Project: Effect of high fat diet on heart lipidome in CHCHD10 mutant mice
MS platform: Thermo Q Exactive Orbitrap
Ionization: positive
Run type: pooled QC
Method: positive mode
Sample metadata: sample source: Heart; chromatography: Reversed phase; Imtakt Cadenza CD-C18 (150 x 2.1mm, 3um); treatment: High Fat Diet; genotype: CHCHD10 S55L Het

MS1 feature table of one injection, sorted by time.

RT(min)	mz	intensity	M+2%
14.25	841.5540	1.1e6	-
14.26	853.0509	3.9e6	-
14.26	826.5909	1.3e6	-
14.27	830.5009	8.7e6	-
14.27	834.5247	5.4e6	-
14.27	832.6556	1.4e6	-
14.27	985.6738	1.2e6	-
14.27	706.5557	8.4e5	-
14.28	857.5126	7.3e5	-
14.28	842.0581	1.6e6	-
14.28	768.5524	1.4e6	-
14.28	827.5983	7.0e5	-
14.29	861.5395	2.3e6	-
14.29	705.5504	1.8e6	-
14.29	889.6183	1.0e6	-
14.29	1039.4821	4.4e5	-
14.31	788.5552	6.3e5	-
14.31	972.4932	4.6e5	-
14.33	736.4907	1.1e6	-
14.33	389.3441	4.6e5	-
14.33	719.5659	4.5e5	-
14.35	862.5422	4.8e5	-
14.37	859.5296	7.7e6	-
14.37	897.4847	1.7e6	24
14.37	976.7614	3.6e5	-
14.39	903.4937	1.3e6	-
14.39	818.5065	7.0e5	-
14.41	802.5340	1.7e6	-
14.41	388.3409	1.4e6	-
14.41	774.5636	8.8e5	-
14.41	795.5120	8.3e5	-
14.45	623.5007	4.3e5	-
14.47	798.5620	4.1e5	-
14.50	812.5192	6.8e6	-
14.50	738.5051	1.6e6	18
14.50	834.4966	6.2e5	-
14.50	737.5779	5.1e5	-
14.50	765.5206	3.6e5	-
14.50	728.5770	3.5e5	-
14.50	704.5670	3.5e5	-
14.52	782.5604	7.0e6	10
14.52	923.4992	2.6e6	17
14.52	929.5092	1.9e6	20
14.52	802.5927	1.3e6	-
14.52	624.4820	1.3e6	8
14.52	739.3733	5.7e5	-
14.52	742.5366	5.0e5	-
14.52	846.5297	3.5e5	-
14.54	840.5726	9.7e5	22
14.54	906.5972	6.7e5	-
14.54	724.5425	5.2e5	-
14.57	762.5052	8.6e6	16
14.57	762.5405	1.8e6	-
14.57	784.4850	1.5e6	18
14.57	800.5785	7.2e5	-
14.57	842.5065	5.2e5	-
14.57	800.4606	4.4e5	-
14.59	826.5335	1.7e6	-
14.59	770.5096	8.6e5	21
14.63	880.5820	7.2e6	21
14.63	752.5178	3.7e6	-
14.63	768.4921	9.3e5	-
14.63	790.5699	4.4e5	-
14.65	834.6005	7.4e5	-
14.65	837.4957	3.5e5	-
14.71	838.5347	5.2e5	-
14.75	857.5144	4.1e6	-
14.75	784.5112	2.8e6	10
14.75	879.4932	7.6e5	-
14.75	873.4823	5.7e5	-
14.78	704.5206	6.7e6	11
14.78	575.5017	6.6e6	10
14.78	835.5290	3.4e6	-
14.78	814.5325	1.2e6	-
14.78	894.5392	3.7e5	-
14.78	726.5020	3.5e5	-
14.80	727.5744	7.0e5	-
14.80	789.5588	6.3e5	-
14.80	613.2708	5.0e5	-
14.80	651.5325	4.0e5	-
14.82	913.5240	2.0e6	-
14.82	677.5553	3.9e5	-
14.82	422.7606	3.5e5	-
14.85	837.5413	8.6e5	-
14.85	928.5894	6.8e5	-
14.85	720.3764	4.5e5	-
14.87	788.5569	1.7e6	-
14.87	686.1800	1.1e6	72
14.87	926.5240	5.7e5	-
14.89	810.5247	4.8e6	-
14.89	829.0521	3.3e6	-
14.89	896.5322	1.6e6	-
14.89	817.5591	1.4e6	-
14.89	864.6166	1.4e6	-
14.89	914.5331	1.2e6	-
14.89	890.5205	6.1e5	-
14.89	833.5099	5.8e5	-
14.92	861.5442	4.1e6	24
14.92	883.5296	3.3e6	-
14.92	886.5048	9.7e5	-
14.92	1015.6342	7.4e5	-
14.92	962.6746	6.4e5	-
14.94	806.5040	5.9e6	-
14.94	806.4657	3.0e6	-
14.94	850.6041	8.5e5	-
14.94	825.5375	7.9e5	-
14.94	899.5036	6.5e5	-
14.94	549.4867	5.3e5	-
14.96	734.5696	5.2e5	-
14.99	961.6732	6.2e5	-
15.01	841.5546	4.5e5	-
15.03	818.5653	6.5e6	14
15.03	854.5638	5.7e6	-
15.03	870.5373	1.6e6	-
15.03	803.5982	5.2e5	-
15.05	764.5565	4.6e6	16
15.05	599.5014	1.3e6	-
15.05	889.6408	4.1e5	-
15.08	371.3146	5.6e6	-
15.08	752.5166	4.3e5	-
15.10	778.5343	4.8e6	-
15.10	826.4756	4.5e6	19
15.10	802.5342	3.5e6	-
15.10	647.5008	1.3e6	-
15.10	626.2132	1.2e6	-
15.10	692.5203	7.7e5	-
15.10	712.4894	4.7e5	-
15.10	840.5444	4.5e5	-
15.10	594.4840	4.2e5	-
15.12	721.5836	6.0e6	13
15.12	792.5150	3.1e6	50
15.12	832.4834	2.1e6	11
15.12	464.4452	1.7e6	-
15.12	760.5130	1.5e6	-
15.12	818.5080	9.5e5	-
15.12	482.4558	7.1e5	-
15.12	814.4949	5.8e5	-
15.12	766.5357	5.0e5	-
15.15	711.5394	5.4e6	11
15.15	727.5122	1.1e6	-
15.15	366.3721	9.3e5	-
15.15	743.5658	8.5e5	-
15.15	504.4376	5.3e5	-
15.17	659.4267	4.7e5	-
15.17	628.2118	4.5e5	-
15.17	851.5989	4.2e5	-
15.19	607.4918	4.2e5	-
15.19	857.5151	3.9e5	-
15.22	638.4975	3.8e6	9
15.22	826.5944	1.2e6	-
15.22	643.4530	9.2e5	-
15.22	904.5788	5.7e5	-
15.22	447.3456	4.5e5	-
15.24	907.5268	1.1e6	-
15.24	760.4854	9.5e5	-
15.24	824.5747	8.0e5	-
15.24	811.6042	7.2e5	-
15.24	621.4706	7.0e5	-
15.24	1087.6825	5.8e5	-
15.24	887.5568	4.9e5	-
15.26	738.5051	7.1e6	14
15.26	889.5257	2.2e6	-
15.26	991.6359	6.5e5	-
15.26	862.5043	5.2e5	-
15.26	888.5108	4.0e5	-
15.29	872.5333	1.5e6	-
15.29	859.5942	5.2e5	-
15.31	852.5572	3.1e6	-
15.31	793.5575	1.9e6	-
15.31	738.5396	1.2e6	-
15.31	1184.3372	1.0e6	-
15.31	840.6206	7.9e5	-
15.31	868.5281	6.5e5	-
15.31	410.7604	4.0e5	-
15.33	814.5724	8.4e6	-
15.33	805.0498	2.6e6	-
15.33	786.5271	2.3e6	-
15.33	810.6005	1.4e6	-
15.33	1195.3294	1.4e6	-
15.33	791.5731	1.1e6	-
15.33	866.5206	7.2e5	-
15.33	869.5293	6.9e5	-
15.38	782.6271	7.9e6	-
15.38	782.4494	2.5e6	-
15.38	862.5517	1.2e6	-
15.38	801.5392	1.0e6	-
15.38	861.5439	9.1e5	-
15.40	569.5405	9.4e5	-
15.43	762.5064	3.5e6	-
15.43	328.3023	1.2e6	-
15.43	937.6754	9.8e5	-
15.50	688.4890	7.8e5	-
15.50	991.6344	5.6e5	-
15.50	705.5229	4.1e5	-
15.52	769.4979	8.8e6	13
15.52	715.5739	2.1e6	-
15.52	785.4686	1.6e6	-
15.52	791.4784	1.1e6	-
15.52	810.4995	8.0e5	-
15.52	848.6364	4.4e5	-
